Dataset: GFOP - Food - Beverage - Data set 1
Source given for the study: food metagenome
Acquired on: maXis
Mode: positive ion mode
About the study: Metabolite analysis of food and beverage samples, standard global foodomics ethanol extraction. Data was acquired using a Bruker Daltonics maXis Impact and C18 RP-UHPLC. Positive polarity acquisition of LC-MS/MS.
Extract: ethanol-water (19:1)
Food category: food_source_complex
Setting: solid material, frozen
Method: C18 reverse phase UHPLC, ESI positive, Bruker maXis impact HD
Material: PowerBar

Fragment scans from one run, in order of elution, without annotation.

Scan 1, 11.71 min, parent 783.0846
         m/z            I
-------------------------
     779.561            2
     779.905            3
     780.578            2
     781.577           21
     783.081          100

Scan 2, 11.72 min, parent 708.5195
         m/z            I
-------------------------
     309.290            2
     708.521          100

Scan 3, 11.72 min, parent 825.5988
         m/z            I
-------------------------
      99.087            1
     157.128            1
     309.292            4
     804.583            1
     822.582            1
     823.596            2
     823.922            1
     825.598          100

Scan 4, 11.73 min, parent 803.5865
         m/z            I
-------------------------
     157.126            1
     184.082            1
     309.292            3
     310.293            1
     801.101            1
     801.586            2
     802.085            1
     803.585          100

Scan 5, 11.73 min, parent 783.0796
         m/z            I
-------------------------
     117.095            1
     124.097            1
     184.083            2
     309.292            2
     779.565            3
     779.629            2
     779.897            3
     780.230            2
     780.573            2
     781.067            2
     781.572           43
     783.079          100

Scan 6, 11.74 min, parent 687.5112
         m/z            I
-------------------------
     309.292            4
     547.487            2
     685.467           47
     685.823            2
     687.511          100

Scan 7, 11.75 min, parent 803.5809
         m/z            I
-------------------------
     157.127            1
     184.080            3
     309.291            3
     801.080            1
     801.605            1
     801.664            1
     803.581          100

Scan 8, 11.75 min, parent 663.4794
         m/z            I
-------------------------
     383.156            6
     439.220           26
     440.223            8
     495.285          100
     496.290           31
     497.293            5
     551.350           79
     552.354           28
     553.357            5
     607.415           46
     608.420           25
     609.423            5
     663.480           18

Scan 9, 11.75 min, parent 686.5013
         m/z            I
-------------------------
     309.291          100

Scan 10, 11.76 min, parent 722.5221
         m/z            I
-------------------------
     120.970            4
     439.221           13
     495.285           81
     496.290           25
     497.293            5
     551.350          100
     552.354           39
     553.355            7
     599.527           13
     600.532            6
     607.415           97
     608.418           43
     609.423            6
     621.510           14
     622.513            7
     663.481           70
     664.483           31
     665.487            7
     685.463           46
     686.466           11
     719.494            7
     720.497            4

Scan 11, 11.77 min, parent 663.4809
         m/z            I
-------------------------
     363.186            2
     383.157            7
     439.220           34
     440.225            9
     495.286          100
     496.289           32
     497.292            5
     551.351           73
     552.354           27
     553.356            5
     607.416           41
     608.420           17
     609.426            3
     663.481           16

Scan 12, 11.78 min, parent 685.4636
         m/z            I
-------------------------
     685.464          100

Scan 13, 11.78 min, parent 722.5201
         m/z            I
-------------------------
     439.222           14
     440.227            3
     495.286           83
     496.290           27
     497.291            4
     551.351          100
     552.354           39
     553.360            6
     599.526            6
     600.530            3
     607.416          100
     608.419           37
     609.423            7
     621.511           10
     622.515            5
     663.481           73
     664.484           34
     665.487            6
     685.464           45
     686.468           11
     719.492            4
     720.495            3

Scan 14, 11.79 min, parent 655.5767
         m/z            I
-------------------------
      95.090            8
     109.105            9
     135.123           14
     153.135            8
     183.182           25
     211.213           11
     227.173           17
     257.222           21
     285.253           19
     409.348           69
     410.350           18
     427.357           13
     428.363            6
     437.382           76
     438.384           20
     439.395           23
     440.400            9
     455.393           16
     456.397            6
     467.430          100
     468.432           28
     652.487           18

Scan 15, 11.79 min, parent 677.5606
         m/z            I
-------------------------
     211.140            5
     237.154           16
     439.393            3
     449.344            7
     467.431            7
     475.360           13
     476.363            4
     477.374            8
     489.411            5
     495.285           17
     496.288            3
     551.351           19
     552.350            5
     607.417           18
     608.421            5
     663.476            9
     664.488            6
     674.002            3
     674.508            7
     675.011            5
     675.544           69
     677.559          100

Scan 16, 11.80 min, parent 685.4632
         m/z            I
-------------------------
     685.154            1
     685.463          100

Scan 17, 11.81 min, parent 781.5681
         m/z            I
-------------------------
      99.086            1
     117.097            1
     122.101            1
     123.094            1
     124.090            8
     125.089            1
     157.127            1
     184.078            2
     309.292            3
     310.295            1
     495.281            1
     551.352            2
     599.526            1
     607.414            2
     663.479            2
     778.223            1
     778.577            1
     779.082            1
     779.572            2
     779.888            1
     780.068            1
     781.567          100

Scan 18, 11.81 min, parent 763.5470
         m/z            I
-------------------------
      98.075            2
     101.075           59
     759.551            5
     760.054           31
     760.561          100
     761.062           86
     761.564           47
     763.547            2

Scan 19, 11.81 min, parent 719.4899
         m/z            I
-------------------------
     120.971           14
     263.249            6
     439.222           16
     440.226            3
     495.286           90
     496.290           20
     497.291            3
     551.349          100
     552.354           20
     553.354            4
     599.526           38
     600.530           19
     601.536            3
     607.415           97
     608.420           28
     609.421            4
     621.510           49
     622.513           29
     623.517            6
     663.480           44
     664.483           17
     719.494           21

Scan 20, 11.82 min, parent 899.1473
         m/z            I
-------------------------
     157.127            3
     290.052            2
     308.058            1
     309.293            3
     310.293            1
     326.074            5
     601.543            2
     602.549            1
     695.486            1
     896.166            2
     896.645            2
     897.156            1
     897.285            1
     897.536            1
     897.640            2
     899.148          100

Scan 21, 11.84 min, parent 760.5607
         m/z            I
-------------------------
     101.074            5
     157.131            2
     309.291            2
     310.297            2
     758.207            2
     758.539            2
     758.865            2
     760.560          100

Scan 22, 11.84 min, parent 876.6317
         m/z            I
-------------------------
     109.106            1
     157.126            1
     188.098            1
     309.292            3
     310.292            1
     575.530            7
     576.537            3
     842.585            1
     872.617            1
     872.958            1
     873.148            1
     873.626            1
     874.154            1
     874.645            2
     876.634          100

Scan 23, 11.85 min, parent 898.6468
         m/z            I
-------------------------
     309.293            4
     894.650            4
     895.673            3
     896.633            3
     898.648          100

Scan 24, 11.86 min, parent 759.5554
         m/z            I
-------------------------
     309.290            2
     759.555          100

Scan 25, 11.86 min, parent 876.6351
         m/z            I
-------------------------
     157.128            1
     309.292            1
     575.526           12
     576.531            4
     872.645            1
     873.148            1
     874.155            1
     874.629            2
     876.634          100

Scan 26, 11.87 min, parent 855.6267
         m/z            I
-------------------------
     157.129            2
     175.140            1
     283.030            7
     309.294            3
     323.306            1
     575.534            1
     852.630            2
     853.154            2
     853.601            2
     854.081            1
     854.123            2
     855.625          100

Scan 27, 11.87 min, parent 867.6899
         m/z            I
-------------------------
     101.065            1
     157.129            1
     309.290            2
     863.622            1
     864.131            5
     864.629            5
     865.129            2
     865.616            1
     866.141            1
     867.691          100

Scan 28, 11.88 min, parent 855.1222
         m/z            I
-------------------------
     157.127            1
     283.027            3
     309.289            4
     310.293            1
     575.524            2
     852.135            1
     852.621            2
     853.119            1
     853.621            2
     855.121          100

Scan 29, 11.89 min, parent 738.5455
         m/z            I
-------------------------
     263.249            3
     264.251            1
     306.293            5
     309.292            2
     337.287            3
     597.513            2
     599.529           45
     600.529           14
     601.540            3
     735.551            2
     735.610            3
     736.200            2
     736.605            2
     738.547          100

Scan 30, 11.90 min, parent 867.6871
         m/z            I
-------------------------
     309.294            1
     863.635            1
     864.122            4
     864.624            3
     865.124            1
     865.640            1
     867.690          100

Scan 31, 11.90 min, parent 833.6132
         m/z            I
-------------------------
     117.097            2
     309.289            3
     575.526            3
     830.615            1
     831.624            1
     832.106            2
     833.612          100

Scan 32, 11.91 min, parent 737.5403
         m/z            I
-------------------------
      81.075            2
     109.106            3
     123.122            2
     161.137            2
     175.155            2
     263.247            8
     306.291            7
     337.287            5
     597.514            3
     598.523            2
     599.528           78
     600.531           25
     601.533            2
     735.521            2
     735.597            2
     737.541          100

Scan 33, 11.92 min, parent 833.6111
         m/z            I
-------------------------
     117.097            1
     309.293            3
     310.292            1
     323.306            1
     575.528            5
     576.533            1
     831.122            2
     831.256            1
     831.614            2
     831.668            1
     832.105            1
     833.612          100

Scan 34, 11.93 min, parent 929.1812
         m/z            I
-------------------------
     309.288            2
     326.079            1
     925.681            1
     925.736            2
     926.190            2
     926.677            3
     927.170            1
     927.206            1
     927.671           14
     929.178          100

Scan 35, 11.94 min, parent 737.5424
         m/z            I
-------------------------
      95.090            4
     123.122            2
     245.241            2
     263.246            8
     264.252            2
     306.293            8
     337.288            8
     599.530          100
     600.535           28
     601.538            3
     737.543           77

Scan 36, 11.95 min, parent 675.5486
         m/z            I
-------------------------
     237.156           16
     238.163            5
     265.187            5
     439.396            6
     453.379            5
     475.364           13
     675.547          100

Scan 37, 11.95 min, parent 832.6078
         m/z            I
-------------------------
     157.129            2
     309.296            3
     828.601            1
     828.928            1
     829.258            1
     829.603            1
     832.608          100

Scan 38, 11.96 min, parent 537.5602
         m/z            I
-------------------------
     281.307           11
     282.240            2
     282.292          100
     283.294           17
     284.297            2
     299.319           14
     300.323            4
     310.326            2
     537.566            3

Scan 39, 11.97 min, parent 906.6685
         m/z            I
-------------------------
     601.543            4
     906.668          100

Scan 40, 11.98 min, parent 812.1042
         m/z            I
-------------------------
     117.097            3
     809.614            5
     810.104            5
     810.597          100
     812.106           85

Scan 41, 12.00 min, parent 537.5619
         m/z            I
-------------------------
     281.308           15
     282.292          100
     283.297           18
     299.320           22
     300.323            4

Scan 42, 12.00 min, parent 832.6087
         m/z            I
-------------------------
     832.609          100

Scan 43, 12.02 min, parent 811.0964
         m/z            I
-------------------------
     309.292            3
     789.564            2
     811.096          100

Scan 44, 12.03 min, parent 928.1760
         m/z            I
-------------------------
     310.293            2
     326.075            3
     924.694            2
     925.736            8
     926.182            2
     926.623            2
     928.176          100

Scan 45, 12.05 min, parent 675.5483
         m/z            I
-------------------------
     141.131            2
     169.128            3
     183.181            2
     209.123           28
     210.128            4
     211.217            2
     339.268            2
     425.348            5
     447.330           10
     448.332            4
     453.375            4
     467.430            8
     468.429            4
     475.360           10
     476.363            6
     489.414            7
     490.415            2
     675.549          100

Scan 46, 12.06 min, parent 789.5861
         m/z            I
-------------------------
     184.082            6
     309.292            2
     789.585          100

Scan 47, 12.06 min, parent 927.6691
         m/z            I
-------------------------
     326.077            7
     923.684           11
     924.180            5
     924.740            7
     925.629            5
     925.739           79
     927.673          100

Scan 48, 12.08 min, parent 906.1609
         m/z            I
-------------------------
     601.548            8
     602.547            3
     906.162          100

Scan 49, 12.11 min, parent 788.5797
         m/z            I
-------------------------
      67.957            3
     788.580          100

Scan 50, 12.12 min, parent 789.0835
         m/z            I
-------------------------
     184.082            6
     789.081          100

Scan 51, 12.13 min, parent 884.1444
         m/z            I
-------------------------
     309.291            3
     882.150            3
     884.144          100

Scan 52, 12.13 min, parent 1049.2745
         m/z            I
-------------------------
     186.129            2
     283.274           10
     311.306            5
     312.307            2
    1045.239            3
    1045.748            2
    1046.266            2
    1046.760            7
    1047.256            8
    1047.770           21
    1049.271          100

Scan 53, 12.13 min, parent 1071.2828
         m/z            I
-------------------------
     283.275           14
     284.274            4
     311.306            5
     312.305            2
    1068.812            3
    1069.778            3
    1071.283          100

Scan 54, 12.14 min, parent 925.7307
         m/z            I
-------------------------
     326.070            2
     921.667            3
     921.725            2
     922.179            4
     922.684            9
     923.176            5
     923.721            5
     924.177            2
     925.733          100

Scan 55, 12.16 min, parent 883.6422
         m/z            I
-------------------------
     309.290            2
     576.540            5
     577.536            2
     881.154            1
     881.657            2
     883.644          100

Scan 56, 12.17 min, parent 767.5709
         m/z            I
-------------------------
     120.969            5
     164.015           13
     165.016            2
     184.080            8
     309.305            2
     599.528            3
     600.539            3
     601.537            5
     622.514            6
     623.521           13
     624.513            2
     721.495            8
     764.545           12
     765.551            8
     766.059            2
     767.571          100

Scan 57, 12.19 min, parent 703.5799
         m/z            I
-------------------------
     181.086            5
     183.180            6
     237.154           12
     383.328            5
     439.388            5
     475.367            6
     476.362            6
     481.410            6
     503.395           20
     505.408            4
     701.563            7
     703.577          100

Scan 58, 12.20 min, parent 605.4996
         m/z            I
-------------------------
      95.093            4
     127.118           10
     183.182           12
     383.329           28
     405.317           17
     406.319            4
     439.396            7
     603.466            4
     605.501          100

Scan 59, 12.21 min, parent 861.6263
         m/z            I
-------------------------
     283.031            5
     309.291            2
     841.118            1
     859.654            2
     861.629          100

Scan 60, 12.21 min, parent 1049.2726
         m/z            I
-------------------------
     283.274            8
    1046.781            4
    1047.267            5
    1049.271          100

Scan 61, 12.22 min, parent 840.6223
         m/z            I
-------------------------
     664.653            2
     838.094            2
     840.620          100

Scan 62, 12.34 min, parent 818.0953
         m/z            I
-------------------------
     184.075            3
     818.096          100

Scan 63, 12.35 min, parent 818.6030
         m/z            I
-------------------------
     184.081            6
     818.596          100
